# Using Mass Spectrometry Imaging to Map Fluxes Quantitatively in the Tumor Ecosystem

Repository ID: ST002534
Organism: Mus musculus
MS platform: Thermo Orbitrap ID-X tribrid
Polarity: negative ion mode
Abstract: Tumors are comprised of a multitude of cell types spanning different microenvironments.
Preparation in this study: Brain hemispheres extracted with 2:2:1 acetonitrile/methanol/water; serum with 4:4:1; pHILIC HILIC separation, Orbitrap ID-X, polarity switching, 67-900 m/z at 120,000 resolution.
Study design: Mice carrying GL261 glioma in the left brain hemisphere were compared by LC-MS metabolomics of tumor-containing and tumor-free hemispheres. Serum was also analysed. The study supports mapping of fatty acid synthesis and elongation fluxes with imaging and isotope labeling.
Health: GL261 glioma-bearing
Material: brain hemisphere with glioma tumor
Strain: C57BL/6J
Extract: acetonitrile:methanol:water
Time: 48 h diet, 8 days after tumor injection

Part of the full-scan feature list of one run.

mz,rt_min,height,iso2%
129.056,11.85,2.4e3,-
82.030,11.85,2.0e3,-
111.009,11.85,1.8e3,-
107.050,11.85,1.6e3,-
372.902,11.89,3.3e4,-
123.902,11.89,9.0e3,-
572.812,11.89,6.6e3,-
144.975,11.89,4.8e3,-
99.020,11.89,4.1e3,-
121.041,11.89,3.9e3,-
172.958,11.89,3.5e3,-
746.812,11.89,2.7e3,-
632.779,11.89,1.9e3,-
410.859,11.89,1.7e3,-
176.961,11.92,7.5e3,-
87.009,11.92,6.0e3,-
102.056,11.92,3.8e3,-
549.849,11.92,3.7e3,-
592.830,11.92,2.3e3,-
388.877,11.92,2.0e3,-
648.820,11.92,1.6e3,-
133.014,11.95,7.0e3,-
92.025,11.95,4.0e3,-
125.899,11.95,2.7e3,-
87.045,11.95,2.1e3,-
148.040,11.99,3.4e3,-
87.003,11.99,2.5e3,-
88.988,11.99,2.2e3,-
104.043,12.02,1.1e4,-
350.914,12.05,7.7e3,-
105.936,12.05,6.3e3,-
760.900,12.08,2.3e3,-
154.947,12.08,2.2e3,-
98.025,12.12,5.9e3,-
96.970,12.12,4.5e3,-
107.934,12.12,2.9e3,-
550.350,12.12,1.8e3,-
317.860,12.15,2.2e3,-
94.001,12.15,2.0e3,-
101.061,12.15,1.7e3,-
